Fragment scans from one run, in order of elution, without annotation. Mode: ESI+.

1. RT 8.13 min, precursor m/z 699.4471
121.1002[1] / 259.1917[2] / 261.2207[2] / 306.2801[1] / 315.1949[2] / 331.1859[1] / 333.2047[13] / 334.2109[3] / 335.2521[1] / 347.1800[2]
348.1860[1] / 349.1944[2] / 351.2132[2] / 373.2371[2] / 387.2103[1] / 389.2314[8] / 390.2326[2] / 405.2267[2] / 519.4199[1] / 587.3542[2]
601.3685[2] / 602.3764[1] / 696.4196[8] / 697.4295[48] / 699.4451[100]

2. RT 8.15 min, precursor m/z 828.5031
161.1358[3] / 183.0400[4] / 184.0759[6] / 257.1891[7] / 274.2174[8] / 275.1981[8] / 292.2282[3] / 313.2170[4] / 313.2747[4] / 330.2413[12]
331.2404[4] / 335.2586[11] / 336.2674[3] / 348.2534[10] / 349.2419[4] / 467.3633[4] / 474.2660[4] / 566.4501[3] / 591.4402[10] / 592.4490[4]
608.3842[4] / 608.4688[100] / 609.4692[55] / 610.4712[14] / 626.4792[10] / 627.4849[4] / 684.4819[12] / 685.4807[5] / 702.4943[9] / 703.5001[6]
734.4788[54] / 735.4833[25] / 736.4783[5] / 810.4877[6] / 825.4451[3] / 828.5004[19]

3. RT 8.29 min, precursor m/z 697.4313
111.0817[1] / 121.1002[1] / 149.1334[2] / 175.1118[1] / 184.0726[1] / 187.1443[1] / 227.1304[1] / 306.2798[1] / 315.1952[1] / 331.1908[7]
333.2076[10] / 334.2108[1] / 335.2166[4] / 335.2495[2] / 347.1809[2] / 348.1858[1] / 349.1973[2] / 367.2102[2] / 371.2249[1] / 387.2141[4]
388.2149[2] / 389.2310[10] / 390.2287[2] / 391.2472[4] / 403.2141[2] / 405.2186[2] / 423.2389[1] / 545.3493[1] / 559.3253[1] / 569.3802[1]
573.4191[1] / 599.3467[2] / 694.4020[2] / 695.4166[14] / 697.4284[100]

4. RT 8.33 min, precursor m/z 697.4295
109.1000[1] / 147.1170[1] / 183.0440[1] / 184.0696[1] / 257.1873[1] / 291.1945[1] / 313.2148[1] / 313.2707[2] / 314.2163[1] / 315.1955[1]
331.1868[6] / 332.1935[2] / 333.2043[9] / 334.2088[2] / 335.2156[1] / 335.2585[1] / 347.1810[1] / 349.1904[1] / 371.2229[1] / 387.2148[5]
388.2189[1] / 389.2324[8] / 390.2323[2] / 391.2440[1] / 403.2185[1] / 405.2326[1] / 569.4524[2] / 574.4214[1] / 585.3397[1] / 586.3516[1]
599.3512[1] / 651.3928[1] / 679.4066[1] / 694.4088[1] / 695.4152[7] / 697.4296[100]

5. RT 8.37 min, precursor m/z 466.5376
98.9852[2] / 127.0148[2] / 155.0081[6] / 175.1228[3] / 183.0413[5] / 184.0747[2] / 242.2820[3] / 339.2898[11] / 340.2939[2] / 466.5355[100]

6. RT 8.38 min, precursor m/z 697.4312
135.1156[1] / 147.1180[1] / 313.2725[1] / 315.1968[1] / 331.1877[6] / 332.1917[2] / 333.2051[7] / 334.2068[1] / 335.2177[1] / 337.2721[1]
347.1812[1] / 349.1994[1] / 385.2209[1] / 387.2147[5] / 388.2213[1] / 389.2296[7] / 390.2345[2] / 391.2445[1] / 403.2107[1] / 569.4327[1]
585.3438[1] / 599.3565[3] / 600.3587[1] / 695.4161[6] / 697.4302[100]

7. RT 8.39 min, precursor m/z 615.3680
81.0697[2] / 93.0702[4] / 95.0865[4] / 109.1010[26] / 110.1047[2] / 119.0851[4] / 121.1004[5] / 135.1171[5] / 137.0969[3] / 144.0666[2]
145.1000[2] / 147.1181[2] / 155.0102[3] / 155.1064[9] / 173.1190[8] / 183.0427[5] / 229.1448[6] / 256.1918[2] / 261.2169[3] / 335.2588[5]
489.3587[100] / 490.3611[35] / 491.3661[7] / 613.3677[4]

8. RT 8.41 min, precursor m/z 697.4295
93.0693[1] / 147.1197[1] / 151.1086[1] / 154.1217[1] / 184.0730[1] / 293.2097[1] / 313.2718[1] / 315.1754[1] / 331.1888[8] / 332.1913[1]
333.2040[6] / 334.2049[1] / 335.2205[1] / 335.2592[1] / 337.2752[1] / 347.1835[2] / 349.2003[1] / 365.2010[1] / 365.2335[1] / 385.2026[1]
387.2153[6] / 388.2141[3] / 389.2294[7] / 390.2256[1] / 403.2137[1] / 405.2296[1] / 569.3823[1] / 569.4288[1] / 570.4213[1] / 585.3439[1]
599.3505[2] / 600.3558[1] / 601.3738[1] / 694.4055[1] / 695.4133[9] / 697.4296[100]

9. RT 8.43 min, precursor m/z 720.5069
93.0691[14] / 119.0845[7] / 133.1005[10] / 135.1166[8] / 149.0936[8] / 227.1293[9] / 257.1913[7] / 261.2165[7] / 274.2149[14] / 275.2024[19]
282.2788[7] / 306.2811[86] / 307.2294[8] / 307.2832[77] / 308.2895[6] / 313.2751[10] / 335.2592[54] / 336.2685[12] / 348.2575[8] / 349.2388[30]
366.2652[11] / 431.3142[7] / 513.3940[15] / 591.4445[34] / 592.4464[20] / 593.4609[7] / 609.4528[12] / 626.4780[100] / 627.4866[45] / 628.4761[9]
644.4907[8] / 702.4888[12] / 703.4952[7] / 717.4571[24] / 718.4647[20] / 720.5057[16]

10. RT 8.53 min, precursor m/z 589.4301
411.3635[77] / 412.3675[19] / 413.3693[2] / 429.3714[4] / 587.5500[2] / 589.4315[100]

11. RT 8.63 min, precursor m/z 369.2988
324.3217[13] / 354.3709[5] / 369.2999[100]

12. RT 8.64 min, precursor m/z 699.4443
91.0532[1] / 116.0722[3] / 184.0738[1] / 306.2802[2] / 313.2729[2] / 317.2108[2] / 331.1866[4] / 333.2039[5] / 334.2112[1] / 335.2256[2]
349.2513[1] / 365.1847[1] / 365.2307[1] / 366.1996[1] / 367.2114[3] / 373.2393[1] / 385.1985[1] / 387.2144[5] / 388.2226[2] / 389.2288[4]
390.2382[1] / 391.2484[3] / 403.2122[1] / 421.2175[1] / 423.2393[2] / 570.3907[1] / 571.4055[1] / 574.4525[1] / 576.4772[1] / 601.3741[1]
680.5115[1] / 695.4246[2] / 696.4204[31] / 696.4835[5] / 697.4291[32] / 699.4461[100]

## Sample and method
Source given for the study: food metagenome
Mass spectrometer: maXis
Material: brussel sprout
Treatment: raw
Method: C18 RP-UHPLC, maXis Impact QTOF, positive mode
Extract: ethanol
Project: Qiime2 Metabolomics Plugin - Tutorial - Categorical Data
